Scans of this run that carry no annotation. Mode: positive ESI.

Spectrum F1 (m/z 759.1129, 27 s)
622.029[100]
121.065[33]
138.092[14]
623.031[13]
122.068[4]

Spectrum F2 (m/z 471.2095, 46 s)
223.072[100]
195.077[78]
132.065[21]
224.075[14]
322.141[13]
294.145[11]
196.084[10]
232.144[6]
122.062[6]
166.050[5]
136.075[4]
174.058[4]
161.068[4]

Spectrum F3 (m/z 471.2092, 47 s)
223.072[100]
195.077[70]
132.066[22]
224.075[10]
196.078[9]
294.145[6]
232.145[5]
122.061[5]
161.069[5]

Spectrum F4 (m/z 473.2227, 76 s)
223.072[100]
195.076[62]
224.076[14]
116.071[11]
322.144[11]
294.142[10]
196.082[9]
133.075[5]
232.147[5]

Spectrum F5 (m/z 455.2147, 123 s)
223.072[100]
195.077[73]
116.071[20]
196.080[12]
224.075[12]
294.144[9]
322.142[5]
161.072[5]
232.142[4]

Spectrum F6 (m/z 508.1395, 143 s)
332.108[100]
165.066[34]
333.108[31]
168.049[23]
508.135[19]
137.084[16]
334.100[8]
299.127[6]
136.076[5]
166.066[5]
300.128[5]
170.044[5]
197.037[4]
171.076[4]
184.115[4]

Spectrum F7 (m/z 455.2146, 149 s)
223.072[100]
195.077[60]
120.082[21]
166.086[15]
224.074[13]
116.071[12]
294.144[10]
281.113[8]
173.060[7]
235.108[7]
166.052[6]
258.090[6]
127.050[6]
225.075[5]
232.147[5]
145.059[5]

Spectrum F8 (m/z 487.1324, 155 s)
160.043[100]
349.083[18]
265.061[11]
350.087[9]
283.074[9]
162.054[9]
231.098[8]
114.036[8]
189.067[8]
190.054[7]
217.067[7]
321.047[7]
160.009[6]
187.075[6]
314.095[6]
126.056[6]
143.117[6]
172.061[6]
287.116[6]
424.094[5]
182.060[5]
333.061[5]
209.039[5]
86.060[5]
115.085[5]
187.111[5]
315.175[5]
340.179[5]

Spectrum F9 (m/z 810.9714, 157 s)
188.091[100]
170.081[68]
138.056[34]
126.055[25]
204.088[23]
218.071[21]
608.235[20]
421.146[16]
189.096[15]
168.065[13]
128.069[12]
609.231[10]
186.077[8]
366.138[7]
171.082[7]
405.153[6]
236.075[6]
84.047[6]
622.033[5]
422.147[5]
110.060[5]
406.138[5]
219.071[5]
511.245[5]
146.079[4]
274.090[4]
275.090[4]
182.046[4]

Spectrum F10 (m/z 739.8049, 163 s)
231.134[100]
655.332[54]
133.050[44]
425.201[34]
558.279[26]
247.084[19]
232.139[18]
656.325[16]
157.048[15]
557.243[15]
229.073[14]
456.210[14]
115.038[13]
265.115[13]
717.304[13]
293.113[12]
136.078[11]
690.326[11]
588.276[11]
426.208[9]
363.175[9]
559.288[8]
409.699[8]
718.321[8]
300.160[8]
97.029[8]
407.187[8]
139.041[7]

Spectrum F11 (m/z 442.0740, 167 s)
136.076[100]
151.099[90]
198.059[34]
180.048[25]
150.091[17]
168.102[12]
152.103[10]
315.134[9]
137.079[9]
181.055[8]
121.089[6]
195.023[6]
269.129[6]
122.097[5]
199.061[4]
119.073[4]

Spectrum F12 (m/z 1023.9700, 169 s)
408.176[100]
861.419[31]
861.919[25]
942.441[22]
942.939[22]
862.421[20]
295.133[20]
138.054[19]
204.086[18]
943.441[16]
409.179[15]
495.210[15]
1023.971[11]
751.441[10]
884.377[9]
366.140[9]
168.067[9]
201.085[7]
343.203[7]
971.389[7]
862.927[7]
1020.396[6]
274.100[6]
838.496[5]
1021.393[5]
657.831[5]
885.357[5]
496.269[5]

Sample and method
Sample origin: Acinonyx jubatus
Acquired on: maXis
Study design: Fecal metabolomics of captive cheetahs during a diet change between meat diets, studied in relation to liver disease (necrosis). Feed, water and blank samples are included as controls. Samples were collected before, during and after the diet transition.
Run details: treatment: original diet (Special Beef); health: healthy; method: C18 positive ESI maXis; material: feces
Project: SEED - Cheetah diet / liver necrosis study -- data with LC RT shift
